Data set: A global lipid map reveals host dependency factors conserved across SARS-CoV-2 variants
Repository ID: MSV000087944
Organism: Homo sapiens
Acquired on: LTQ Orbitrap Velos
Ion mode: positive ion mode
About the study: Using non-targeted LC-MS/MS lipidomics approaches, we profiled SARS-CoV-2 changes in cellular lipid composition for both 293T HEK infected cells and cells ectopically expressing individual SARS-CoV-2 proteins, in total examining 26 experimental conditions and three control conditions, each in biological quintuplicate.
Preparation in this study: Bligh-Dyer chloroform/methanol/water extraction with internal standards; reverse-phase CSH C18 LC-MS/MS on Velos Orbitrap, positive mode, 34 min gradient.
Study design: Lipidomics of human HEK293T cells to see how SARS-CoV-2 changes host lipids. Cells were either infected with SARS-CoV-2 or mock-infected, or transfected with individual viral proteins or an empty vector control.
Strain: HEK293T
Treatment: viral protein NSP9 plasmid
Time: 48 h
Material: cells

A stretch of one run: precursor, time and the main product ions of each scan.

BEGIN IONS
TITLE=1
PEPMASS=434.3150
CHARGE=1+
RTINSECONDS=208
178.1460 100
270.0200 3
376.2733 80
376.9269 6
415.6775 6
416.3813 27
END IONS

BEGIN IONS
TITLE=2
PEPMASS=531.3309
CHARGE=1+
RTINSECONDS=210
156.1226 33
264.2992 12
284.3437 12
289.7365 17
291.2982 12
320.3633 9
373.1076 8
376.2910 93
387.4299 8
403.1493 9
406.2841 15
419.2101 8
438.3231 8
443.3145 10
455.2748 10
458.9866 12
469.2609 20
471.4880 26
472.4954 22
473.4301 21
476.2827 8
478.4016 10
487.2379 23
495.3214 28
499.3419 15
512.3926 50
513.2772 100
514.2288 20
END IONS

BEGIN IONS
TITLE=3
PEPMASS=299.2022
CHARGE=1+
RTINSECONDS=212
145.1373 24
209.2255 12
210.2236 5
211.1507 4
236.2375 3
237.1674 27
238.2145 21
239.2411 5
253.2276 26
254.1803 100
257.1901 4
271.1380 3
280.2229 5
281.1994 27
END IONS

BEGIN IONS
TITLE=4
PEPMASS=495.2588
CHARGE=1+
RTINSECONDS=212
149.0840 9
199.2297 22
225.0509 9
241.1830 14
270.9108 10
286.9019 8
310.3541 9
343.3676 8
377.3457 7
379.4584 9
398.2868 7
406.3388 13
415.4452 14
418.9200 17
435.1773 36
436.2601 8
437.2913 51
439.4002 10
441.4053 8
449.2083 17
451.2589 28
453.5183 9
459.3014 20
462.7653 18
468.4263 8
476.3476 17
477.3621 100
478.2643 22
END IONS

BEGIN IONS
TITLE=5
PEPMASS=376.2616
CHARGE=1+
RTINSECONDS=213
209.1328 12
293.1923 100
302.1820 38
315.2568 3
357.3311 7
358.3054 81
359.3913 7
END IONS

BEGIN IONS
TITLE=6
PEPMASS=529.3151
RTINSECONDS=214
223.1236 9
235.1237 8
267.1799 9
300.7715 16
309.0656 20
330.9308 10
344.9782 8
376.2470 8
386.2687 10
401.2948 14
429.3456 9
439.3317 12
440.2711 10
444.1616 8
447.2917 10
453.2436 17
469.3029 15
470.3923 21
471.2955 32
487.2451 10
492.2609 11
493.3819 20
494.3572 20
497.3095 17
510.3125 54
511.2652 100
512.2100 28
519.0764 9
END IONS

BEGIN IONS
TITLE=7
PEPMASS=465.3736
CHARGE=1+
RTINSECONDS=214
113.0901 3
334.8412 3
376.3263 17
377.3386 39
378.3300 100
383.2434 4
397.3611 4
405.2403 4
406.2928 4
407.3908 16
421.2126 5
427.7901 3
430.3146 4
433.3896 3
447.3383 40
448.3508 24
END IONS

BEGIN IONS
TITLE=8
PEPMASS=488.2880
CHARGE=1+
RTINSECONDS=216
357.1794 13
375.1683 100
453.3476 6
470.4512 13
471.2904 85
END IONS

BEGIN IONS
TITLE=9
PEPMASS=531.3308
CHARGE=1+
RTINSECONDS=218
155.0718 6
156.1405 19
254.2432 6
264.2912 8
349.3733 6
373.8812 10
376.2903 96
379.3270 8
391.1580 8
445.3705 6
449.1701 6
455.2813 9
457.1362 9
459.4431 6
469.4325 20
470.5436 11
471.2538 13
472.4334 19
473.3840 47
477.3410 6
485.3223 8
486.2407 6
495.3167 20
499.2755 7
503.2884 7
512.2842 29
513.3311 100
514.1369 17
END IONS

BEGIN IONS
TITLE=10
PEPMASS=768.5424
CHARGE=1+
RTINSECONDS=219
184.0637 15
285.1890 13
383.4290 13
480.1628 17
488.5141 14
495.3427 30
513.1487 30
536.0441 13
564.3264 18
585.5840 23
627.6416 15
679.3282 12
683.7546 12
685.9091 25
687.2260 20
691.4342 15
692.4513 32
707.7992 23
708.4393 23
709.4996 88
710.4169 40
722.5876 18
723.5556 22
732.5051 15
733.5520 23
740.5440 12
750.3357 100
751.4326 97
END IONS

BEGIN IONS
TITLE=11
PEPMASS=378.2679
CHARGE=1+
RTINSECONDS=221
209.1068 7
210.1038 8
276.1754 3
293.1867 38
294.1805 100
295.1912 8
302.1994 13
303.1780 56
304.2610 4
359.2358 79
360.3117 7
END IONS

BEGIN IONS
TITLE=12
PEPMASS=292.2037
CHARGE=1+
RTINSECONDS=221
110.0326 5
121.1469 4
125.9286 4
130.1372 4
166.1377 9
204.1051 11
209.0819 100
232.1507 12
257.1736 4
273.1042 11
274.2784 61
275.2643 71
277.2613 6
END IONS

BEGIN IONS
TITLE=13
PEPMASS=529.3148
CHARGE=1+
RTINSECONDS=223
133.1537 5
233.0791 4
262.2574 4
291.3013 15
322.3554 4
335.3427 5
359.2818 6
373.1605 5
380.6717 5
389.0611 5
404.3357 8
429.3582 7
435.3184 5
439.3477 10
441.3734 7
443.2018 7
453.4078 6
455.4352 8
465.1017 6
468.2849 8
469.2623 12
471.3838 23
483.4165 15
485.5052 12
493.0310 11
510.4336 34
511.3687 100
512.3843 61
END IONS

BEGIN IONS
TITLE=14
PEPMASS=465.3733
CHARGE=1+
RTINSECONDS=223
376.3601 13
377.2556 58
378.2861 100
447.3010 16
END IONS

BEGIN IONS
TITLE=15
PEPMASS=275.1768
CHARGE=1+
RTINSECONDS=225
212.1685 13
213.2049 34
214.1762 19
218.2235 13
219.1093 100
231.2125 4
257.1357 73
END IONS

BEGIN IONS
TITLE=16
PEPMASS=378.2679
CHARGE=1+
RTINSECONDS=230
209.0818 8
210.0957 10
293.1825 38
294.1821 100
295.1772 7
302.1629 12
303.1642 59
304.1530 4
359.2022 78
360.3081 5
END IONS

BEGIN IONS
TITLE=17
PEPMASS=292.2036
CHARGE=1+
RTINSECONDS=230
126.0663 4
165.1744 13
209.1703 100
210.1551 32
218.1913 22
246.2711 12
274.1972 66
275.1411 58
END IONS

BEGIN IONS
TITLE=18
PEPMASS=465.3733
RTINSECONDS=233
128.9514 5
376.3700 20
377.3500 62
378.2884 100
407.2964 4
447.3480 10
END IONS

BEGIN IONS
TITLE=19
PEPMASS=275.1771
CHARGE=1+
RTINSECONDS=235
191.1316 5
197.1207 4
211.1333 5
213.1710 5
217.9454 5
219.0844 100
229.2112 5
239.1216 7
247.1741 12
257.1280 24
END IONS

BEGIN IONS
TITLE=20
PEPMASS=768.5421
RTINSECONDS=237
342.2698 5
367.3248 6
377.1550 9
395.3306 7
420.1105 9
433.3344 6
452.4339 5
454.2152 11
456.8932 9
471.8157 6
523.5031 7
547.5962 13
597.5110 8
609.4337 9
652.3849 10
670.9140 6
683.0134 7
686.2975 8
687.5144 14
689.5139 12
708.1329 5
709.6082 100
710.4386 15
711.1766 8
722.0460 14
723.4813 9
750.4404 88
751.3763 43
END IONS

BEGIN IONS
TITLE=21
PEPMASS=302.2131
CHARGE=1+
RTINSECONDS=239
218.1302 3
275.1772 31
302.2153 100
END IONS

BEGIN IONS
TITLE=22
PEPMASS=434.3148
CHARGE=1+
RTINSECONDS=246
178.0868 12
179.1736 6
216.8139 8
274.3238 4
280.2451 4
305.1459 3
317.1523 5
322.9058 6
326.3076 3
328.1708 4
329.1742 4
357.1863 6
362.0845 5
371.3281 10
372.3194 4
374.3530 3
376.2498 78
391.8661 3
393.3394 4
399.1071 5
402.2065 10
406.2651 4
416.1342 100
417.1143 27
END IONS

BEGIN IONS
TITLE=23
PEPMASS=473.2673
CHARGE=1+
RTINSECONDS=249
245.2721 8
259.1952 7
263.2456 5
265.2303 7
267.0669 9
291.2924 7
304.0581 6
308.3769 6
318.2644 5
334.2724 5
348.2408 7
357.3747 9
360.9866 5
410.4146 6
412.1887 15
413.2841 15
415.3903 11
417.2626 5
427.3092 11
429.2261 5
431.2133 15
441.2610 12
445.4058 10
451.0920 13
455.2713 100
456.3034 29
459.6690 8
470.1965 6
END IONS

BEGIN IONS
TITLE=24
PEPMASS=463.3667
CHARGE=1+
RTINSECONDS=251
269.2841 3
363.2206 3
376.2620 100
390.2719 14
405.2812 10
445.2885 26
446.2554 15
END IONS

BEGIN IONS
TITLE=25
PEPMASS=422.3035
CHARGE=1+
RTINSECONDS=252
125.1384 5
198.1421 11
207.1449 10
225.1548 32
304.3476 9
323.2323 100
324.2756 5
340.3972 4
363.2864 4
386.3049 15
387.3170 6
390.4690 3
404.3396 27
405.3714 7
413.0187 5
END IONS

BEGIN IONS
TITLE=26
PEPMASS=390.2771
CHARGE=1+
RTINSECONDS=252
135.0015 7
156.0509 4
173.2163 3
191.2476 3
203.1146 5
240.0105 4
287.3224 5
289.2014 3
292.2212 4
293.1709 13
294.2499 7
297.1552 4
302.2627 9
303.0811 4
306.1737 13
307.2147 21
308.1905 11
316.3043 31
317.1646 4
329.0748 15
332.1920 4
344.2986 5
345.1300 27
346.3605 9
353.8490 5
372.1534 100
373.2288 27
END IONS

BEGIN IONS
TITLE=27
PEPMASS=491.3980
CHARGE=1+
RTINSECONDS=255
102.0299 100
205.1770 8
280.0195 5
299.1732 5
331.7743 4
349.1068 9
371.2317 6
377.2315 7
380.2210 7
390.2840 21
391.1275 5
397.2686 5
404.3865 6
406.9755 16
409.2607 12
410.2856 11
411.4098 8
433.1673 21
443.2124 6
445.3751 7
447.1892 11
456.3549 5
459.2814 4
463.2468 7
473.2353 68
474.2747 41
476.2390 6
482.2949 10
END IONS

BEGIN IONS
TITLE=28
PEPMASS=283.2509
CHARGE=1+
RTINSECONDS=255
107.0562 5
116.0710 6
164.8634 5
210.1938 12
249.3118 4
265.1585 12
283.2480 100
END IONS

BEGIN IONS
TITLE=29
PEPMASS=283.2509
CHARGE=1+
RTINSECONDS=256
72.0993 7
115.9862 15
141.0399 4
151.1711 6
163.1021 5
167.2094 3
177.2187 10
188.2035 3
201.2089 5
223.2403 4
225.2018 7
237.2318 10
239.2837 6
240.2830 11
241.2347 13
247.2682 17
251.1059 6
252.1487 3
265.2048 100
END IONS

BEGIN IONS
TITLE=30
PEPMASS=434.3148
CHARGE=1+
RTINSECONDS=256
178.1315 7
190.1067 6
210.2599 7
262.2654 4
265.2736 6
295.3358 4
312.1907 4
317.2782 8
318.3227 4
326.2741 4
328.2148 5
329.3580 4
345.3645 5
348.8629 3
350.3200 4
357.2263 7
373.3276 15
374.3287 7
376.3943 57
388.0855 4
390.2365 11
398.2392 18
399.2359 8
401.3023 4
402.3637 5
416.3232 100
417.2637 30
END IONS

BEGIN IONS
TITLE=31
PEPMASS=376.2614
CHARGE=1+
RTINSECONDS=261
209.0133 6
224.1555 3
257.1806 6
292.1217 8
293.1873 61
294.1813 6
302.2758 37
314.2837 4
327.0873 4
348.0266 4
357.1923 10
358.2248 100
359.3442 13
END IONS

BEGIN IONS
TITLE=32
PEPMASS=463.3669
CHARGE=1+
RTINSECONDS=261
259.0813 4
337.2406 5
376.2530 100
381.2608 4
383.3441 3
403.0293 10
404.1391 4
405.2086 22
419.2679 3
431.2722 7
433.0346 3
445.2789 50
446.1614 24
END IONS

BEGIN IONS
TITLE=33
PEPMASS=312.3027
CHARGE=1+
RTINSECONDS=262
142.9401 81
174.1148 100
261.7649 39
294.1562 35
294.1906 63
303.1945 38
END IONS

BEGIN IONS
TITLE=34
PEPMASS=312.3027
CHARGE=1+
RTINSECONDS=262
88.1146 3
111.0724 4
135.0505 6
136.1785 3
143.1258 4
174.1957 21
181.1754 4
183.0720 5
187.1985 5
226.1841 5
231.0058 4
237.0707 8
242.2728 3
251.2855 15
252.1503 13
253.2983 10
257.3212 7
267.1186 8
277.2948 12
281.2230 10
283.2634 4
285.2372 3
294.2179 100
295.2558 13
END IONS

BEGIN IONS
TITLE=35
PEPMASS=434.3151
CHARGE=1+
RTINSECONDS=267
145.0323 4
178.1028 13
189.1315 5
195.0942 5
239.1056 5
263.1700 4
278.3057 5
283.1545 14
285.1111 6
286.0744 5
299.2541 9
301.2795 12
307.0067 5
317.3599 14
320.2601 5
334.9845 5
336.3372 5
372.4384 6
373.2924 10
374.1983 14
376.2581 36
377.2594 6
378.1143 15
398.2344 10
399.3787 6
400.3533 6
416.2935 100
417.3169 45
END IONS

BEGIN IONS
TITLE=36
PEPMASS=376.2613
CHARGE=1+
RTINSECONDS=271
194.2491 4
208.1385 4
209.2422 3
210.0133 5
218.1250 3
257.1535 5
265.1912 4
272.2058 6
274.7736 6
276.7405 5
289.1884 10
292.2303 13
293.1778 99
294.1874 10
298.2411 4
302.1789 20
316.3573 10
317.3329 7
330.3421 5
331.2567 12
332.1801 3
334.2835 5
340.2769 5
347.7144 4
348.7388 6
357.3447 10
358.2231 100
359.2291 23
END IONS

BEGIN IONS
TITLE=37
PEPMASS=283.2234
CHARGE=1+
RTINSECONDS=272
89.0720 7
92.9738 4
102.1117 4
122.9891 5
133.1154 12
136.0298 6
137.1744 4
163.1777 3
177.2236 11
187.0644 9
193.1902 4
197.2360 6
205.1462 5
209.2129 15
212.2511 8
215.2384 5
223.2372 8
227.2042 9
237.2094 15
240.2240 15
247.2246 21
253.3022 4
255.2187 4
265.2412 100
END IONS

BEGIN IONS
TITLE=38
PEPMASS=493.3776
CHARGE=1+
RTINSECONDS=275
102.1180 100
187.2160 5
392.2418 55
435.3486 4
447.3458 4
474.5599 7
475.2803 18
476.3028 4
END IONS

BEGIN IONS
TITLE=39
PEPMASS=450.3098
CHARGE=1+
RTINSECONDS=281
376.3030 5
377.2836 4
389.1904 3
392.3129 100
422.2869 4
432.3003 19
433.2986 25
END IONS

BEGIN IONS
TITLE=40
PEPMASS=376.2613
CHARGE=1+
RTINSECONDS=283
207.1815 4
209.1151 4
210.1391 7
232.2671 5
233.2803 3
240.9041 4
249.1725 4
254.2985 5
272.2489 4
287.3402 4
293.0719 65
294.0868 5
302.1967 43
305.2903 3
307.1487 3
315.2913 12
316.3771 15
317.3658 5
318.2662 6
320.2843 6
340.2401 6
341.1324 5
348.1617 4
357.4110 19
358.3620 100
359.3203 14
END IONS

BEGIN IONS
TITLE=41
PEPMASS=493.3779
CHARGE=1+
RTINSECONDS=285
102.0942 100
392.2806 53
406.3783 3
411.3745 3
433.4042 6
434.7733 4
435.4665 6
447.1910 6
475.2943 23
476.2645 4
END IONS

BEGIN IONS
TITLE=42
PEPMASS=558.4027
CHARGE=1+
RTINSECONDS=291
171.1711 9
191.0448 8
266.0045 20
313.1341 7
315.9377 7
316.8331 16
332.1489 8
346.2326 7
353.3713 7
377.3410 7
381.3734 7
424.5156 8
457.1717 51
458.0345 14
460.2775 11
465.6962 13
471.2906 9
472.6978 10
473.3153 17
476.2001 6
479.1712 18
480.3632 7
497.3245 11
499.2498 100
500.3525 8
523.4786 14
540.1407 50
541.2232 17
END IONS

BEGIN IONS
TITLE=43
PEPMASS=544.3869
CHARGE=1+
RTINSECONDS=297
157.1208 7
300.7811 5
303.0950 3
400.4269 6
415.3064 5
444.2253 5
448.3019 6
457.3720 100
476.1195 5
485.4893 18
496.2601 6
500.3675 6
501.1665 5
516.6100 3
526.4341 21
527.5898 3
END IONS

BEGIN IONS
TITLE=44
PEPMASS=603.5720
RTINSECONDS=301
247.1823 8
265.2382 15
291.2544 7
301.2750 50
302.2672 100
303.2375 36
304.9672 6
323.1556 19
339.3221 5
365.3696 4
367.2840 4
407.2626 8
421.2934 5
427.8383 4
443.1144 4
467.3528 5
485.4358 6
487.4550 5
505.3573 5
507.2970 5
521.0888 6
525.0548 4
537.3393 4
542.2090 4
543.1348 5
557.2350 5
585.3761 53
586.4972 14
END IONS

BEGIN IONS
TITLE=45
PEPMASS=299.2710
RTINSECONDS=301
71.0716 7
74.0788 12
99.0636 100
100.1198 6
117.0859 7
238.2427 23
253.2073 4
254.3140 28
256.2218 63
281.2199 6
END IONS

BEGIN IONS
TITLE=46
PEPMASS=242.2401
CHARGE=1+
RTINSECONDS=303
95.1332 6
109.1495 23
123.0218 7
165.1711 4
166.0753 4
183.1896 18
184.2148 100
185.1998 4
199.1313 7
224.1956 4
END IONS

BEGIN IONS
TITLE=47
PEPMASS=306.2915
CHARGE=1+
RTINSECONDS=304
125.0214 31
136.1359 8
147.1821 9
152.0932 6
189.1121 8
192.0940 5
194.1320 10
208.0531 4
210.0964 9
213.2425 4
217.2686 4
218.2471 4
219.1148 8
220.1497 12
222.0869 11
224.2689 13
236.1997 11
243.2644 16
248.2597 13
250.1987 100
251.0023 7
257.2292 6
270.3181 9
271.1620 5
278.2097 3
288.3224 56
289.0802 13
296.8270 12
END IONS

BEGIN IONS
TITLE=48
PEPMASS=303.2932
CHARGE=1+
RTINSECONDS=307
240.2335 22
241.2681 100
242.2303 96
END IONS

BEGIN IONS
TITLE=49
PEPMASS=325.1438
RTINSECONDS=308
142.9550 54
184.1438 3
195.0498 5
251.2295 4
255.2833 5
262.2657 18
263.2113 100
264.2854 47
265.2729 3
269.2411 10
279.3138 12
282.2910 4
297.2021 6
307.2444 55
308.3770 5
END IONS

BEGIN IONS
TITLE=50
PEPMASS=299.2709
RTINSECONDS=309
70.0211 5
71.0950 7
74.0561 13
86.1043 5
99.0844 100
117.0987 6
238.2623 6
253.2038 3
254.2481 26
256.1510 60
281.1375 7
END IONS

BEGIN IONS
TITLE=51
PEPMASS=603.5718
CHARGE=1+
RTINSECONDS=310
199.0871 13
225.0446 16
240.2978 14
242.1925 13
280.1350 12
301.2211 52
302.2838 92
310.1965 15
317.2222 12
321.3151 26
323.2581 89
386.2650 14
421.0684 35
428.3396 13
456.8994 14
459.1513 14
465.4484 25
505.2343 18
517.4707 12
518.3701 13
521.0504 14
542.5999 38
543.3944 25
544.3371 13
545.3007 30
567.6823 19
585.4025 100
586.3964 77
END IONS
